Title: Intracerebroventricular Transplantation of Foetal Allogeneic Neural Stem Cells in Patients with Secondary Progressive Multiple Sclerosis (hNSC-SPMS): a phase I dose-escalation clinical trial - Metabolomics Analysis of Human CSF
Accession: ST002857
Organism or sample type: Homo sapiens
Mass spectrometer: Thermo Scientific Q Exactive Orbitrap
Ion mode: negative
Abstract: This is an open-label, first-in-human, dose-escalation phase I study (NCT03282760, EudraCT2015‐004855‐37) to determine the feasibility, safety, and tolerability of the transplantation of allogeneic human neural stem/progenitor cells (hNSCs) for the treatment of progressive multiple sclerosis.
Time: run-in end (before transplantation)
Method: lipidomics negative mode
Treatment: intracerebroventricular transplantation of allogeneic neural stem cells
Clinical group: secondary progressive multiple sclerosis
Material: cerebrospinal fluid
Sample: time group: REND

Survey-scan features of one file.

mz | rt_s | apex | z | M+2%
202.144 | 3 | 7.3e3 | - | -
316.178 | 4 | 7.8e3 | - | -
287.162 | 4 | 7.2e3 | - | -
195.088 | 4 | 7.7e3 | - | -
154.106 | 5 | 1.1e4 | - | -
290.163 | 5 | 8.2e3 | - | -
252.172 | 5 | 8.0e3 | - | -
203.082 | 6 | 9.9e3 | - | -
215.140 | 6 | 8.5e3 | - | -
314.163 | 6 | 8.2e3 | - | -
143.990 | 6 | 7.1e3 | - | -
189.066 | 6 | 8.3e3 | - | -
132.922 | 7 | 8.8e3 | - | -
281.188 | 7 | 8.8e3 | - | -
524.136 | 7 | 8.5e3 | - | -
239.151 | 7 | 8.0e3 | - | -
177.086 | 7 | 7.7e3 | - | -
227.104 | 7 | 7.6e3 | - | -
164.046 | 7 | 7.6e3 | - | -
225.136 | 7 | 1.0e4 | - | -
223.128 | 7 | 8.7e3 | - | -
136.039 | 7 | 7.5e3 | - | -
129.055 | 7 | 7.2e3 | - | -
242.056 | 9 | 6.8e3 | - | -
286.772 | 13 | 1.1e5 | - | -
354.799 | 14 | 1.2e5 | - | -
666.557 | 14 | 1.1e5 | - | -
712.650 | 14 | 1.1e5 | - | -
449.030 | 14 | 6.6e4 | - | -
370.945 | 16 | 1.2e5 | - | -
530.759 | 16 | 1.2e5 | - | -
308.794 | 16 | 1.2e5 | - | -
690.601 | 16 | 1.2e5 | - | -
412.758 | 16 | 1.1e5 | - | -
600.726 | 16 | 1.0e5 | - | -
636.722 | 16 | 1.0e5 | - | -
460.848 | 16 | 1.0e5 | - | -
436.802 | 16 | 1.0e5 | - | -
668.555 | 16 | 9.8e4 | - | -
472.713 | 16 | 9.7e4 | - | -
486.664 | 16 | 9.3e4 | - | -
610.595 | 16 | 9.2e4 | - | -
426.907 | 16 | 8.6e4 | - | -
492.681 | 16 | 8.4e4 | - | -
590.630 | 16 | 7.9e4 | - | -
772.688 | 17 | 1.2e5 | - | -
554.718 | 17 | 1.1e5 | - | -
330.842 | 17 | 1.1e5 | - | -
474.996 | 17 | 1.1e5 | - | -
572.113 | 17 | 1.0e5 | - | -
796.732 | 17 | 1.0e5 | - | -
818.780 | 17 | 1.0e5 | - | -
440.883 | 17 | 1.0e5 | - | -
676.739 | 17 | 9.9e4 | - | -
416.839 | 17 | 9.3e4 | - | -
554.829 | 17 | 8.9e4 | - | -
378.843 | 17 | 8.8e4 | - | -
532.954 | 17 | 8.2e4 | - | -
578.848 | 18 | 1.2e5 | - | -
456.769 | 18 | 1.2e5 | - | -
762.737 | 18 | 1.2e5 | - | -
700.783 | 18 | 1.1e5 | - | -
818.696 | 18 | 1.1e5 | - | -
239.077 | 18 | 1.1e5 | - | -
348.967 | 18 | 1.1e5 | - | -
786.779 | 18 | 1.1e5 | - | -
842.742 | 18 | 1.1e5 | - | -
520.805 | 18 | 1.0e5 | - | -
576.851 | 18 | 9.9e4 | - | -
786.864 | 18 | 8.7e4 | - | -
588.943 | 18 | 8.6e4 | - | -
704.777 | 19 | 1.2e5 | - | -
708.857 | 19 | 1.1e5 | - | -
253.031 | 19 | 1.1e5 | - | -
588.859 | 19 | 1.1e5 | - | -
684.812 | 19 | 1.0e5 | - | -
600.921 | 19 | 9.7e4 | - | -
518.917 | 19 | 7.6e4 | - | -
460.959 | 21 | 1.1e5 | - | -
774.996 | 21 | 1.0e5 | - | -
357.016 | 21 | 9.5e4 | - | -
624.883 | 21 | 9.2e4 | - | -
391.072 | 21 | 8.7e4 | - | -
467.012 | 21 | 8.6e4 | - | -
249.047 | 21 | 6.8e4 | - | -
649.010 | 22 | 1.2e5 | - | -
624.965 | 22 | 1.2e5 | - | -
455.014 | 22 | 1.2e5 | - | -
796.878 | 22 | 1.1e5 | - | -
378.956 | 22 | 1.1e5 | - | -
524.996 | 22 | 1.1e5 | - | -
592.939 | 22 | 1.1e5 | - | -
730.931 | 22 | 1.1e5 | - | -
198.892 | 22 | 1.0e5 | - | -
537.017 | 22 | 9.2e4 | - | -
706.967 | 22 | 9.2e4 | - | -
486.892 | 22 | 9.0e4 | - | -
836.950 | 22 | 7.2e4 | - | -
706.886 | 22 | 7.1e4 | - | -
209.004 | 22 | 7.1e4 | - | -
428.933 | 22 | 6.6e4 | - | -
619.020 | 22 | 6.0e4 | - | -
500.952 | 22 | 5.6e4 | - | -
902.925 | 23 | 1.2e5 | - | -
844.965 | 23 | 1.1e5 | - | -
820.922 | 23 | 1.1e5 | - | -
510.936 | 23 | 1.1e5 | - | -
127.000 | 23 | 1.0e5 | - | -
320.997 | 23 | 1.0e5 | - | -
262.929 | 23 | 9.9e4 | - | -
985.009 | 23 | 9.9e4 | - | -
984.927 | 23 | 9.7e4 | - | -
926.968 | 23 | 9.4e4 | - | -
754.976 | 23 | 8.8e4 | - | -
548.957 | 23 | 7.6e4 | - | -
484.920 | 23 | 7.1e4 | - | -
630.960 | 23 | 6.4e4 | - | -
712.964 | 23 | 5.8e4 | - | -
234.125 | 23 | 5.8e4 | - | -
568.921 | 23 | 5.6e4 | - | -
418.949 | 23 | 5.3e4 | - | -
508.965 | 24 | 1.2e5 | - | -
426.961 | 24 | 1.1e5 | - | -
762.962 | 24 | 1.1e5 | - | -
224.934 | 24 | 8.3e4 | - | -
442.993 | 24 | 8.2e4 | - | -
204.970 | 24 | 8.1e4 | - | -
301.006 | 24 | 4.2e4 | - | -
224.032 | 25 | 9.1e4 | - | -
516.952 | 25 | 9.0e4 | - | -
396.972 | 25 | 8.3e4 | - | -
434.949 | 25 | 7.7e4 | - | -
352.946 | 25 | 7.0e4 | - | -
344.958 | 25 | 6.7e4 | - | -
222.124 | 25 | 6.5e4 | - | -
642.981 | 25 | 5.9e4 | - | -
478.975 | 25 | 5.4e4 | - | -
146.024 | 25 | 5.2e4 | - | -
249.023 | 25 | 5.0e4 | - | -
255.108 | 25 | 4.9e4 | - | -
466.954 | 25 | 4.0e4 | - | -
553.000 | 25 | 3.6e4 | - | -
422.991 | 25 | 3.6e4 | - | -
470.997 | 25 | 3.2e4 | - | -
321.120 | 25 | 2.8e4 | - | -
248.141 | 25 | 6.1e4 | - | -
331.000 | 25 | 5.3e4 | - | -
220.109 | 25 | 4.9e4 | - | -
182.093 | 25 | 3.3e4 | - | -
263.152 | 25 | 3.1e4 | - | -
141.190 | 26 | 5.3e4 | - | -
145.097 | 26 | 4.8e4 | - | -
151.050 | 26 | 4.2e4 | - | -
260.141 | 26 | 3.3e4 | - | -
480.985 | 26 | 2.6e4 | - | -
259.083 | 26 | 2.5e4 | - | -
164.082 | 26 | 1.0e5 | - | -
188.082 | 26 | 5.5e4 | - | -
208.109 | 26 | 5.2e4 | - | -
194.093 | 26 | 4.6e4 | - | -
205.109 | 26 | 4.3e4 | - | -
191.082 | 26 | 4.3e4 | - | -
165.066 | 26 | 4.2e4 | - | -
153.066 | 26 | 4.0e4 | - | -
162.066 | 26 | 3.8e4 | - | -
130.040 | 26 | 3.6e4 | - | -
191.093 | 26 | 3.5e4 | - | -
135.055 | 26 | 3.2e4 | - | -
243.125 | 26 | 2.8e4 | - | -
635.002 | 26 | 2.8e4 | - | -
500.090 | 26 | 2.5e4 | - | -
168.077 | 26 | 2.5e4 | - | -
302.917 | 26 | 1.9e4 | - | -
449.031 | 26 | 1.9e4 | - | -
242.176 | 27 | 8.3e4 | - | -
202.098 | 27 | 5.3e4 | - | -
204.114 | 27 | 5.2e4 | - | -
529.038 | 27 | 5.1e4 | - | -
206.093 | 27 | 4.5e4 | - | -
463.012 | 27 | 4.3e4 | - | -
219.114 | 27 | 3.0e4 | - | -
399.980 | 27 | 3.0e4 | - | -
154.098 | 27 | 2.8e4 | - | -
249.136 | 27 | 2.7e4 | - | -
189.078 | 27 | 2.6e4 | - | -
180.077 | 27 | 2.5e4 | - | -
717.005 | 27 | 2.2e4 | - | -
278.151 | 27 | 2.0e4 | - | -
173.104 | 27 | 5.7e4 | - | -
381.009 | 27 | 5.3e4 | - | -
196.109 | 27 | 3.2e4 | - | -
258.984 | 27 | 2.3e4 | - | -
299.007 | 28 | 7.2e4 | - | -
217.109 | 28 | 4.8e4 | - | -
261.136 | 28 | 3.3e4 | - | -
152.082 | 28 | 3.1e4 | - | -
317.977 | 28 | 3.0e4 | - | -
147.055 | 28 | 3.0e4 | - | -
246.125 | 28 | 2.9e4 | - | -
168.113 | 28 | 2.2e4 | - | -
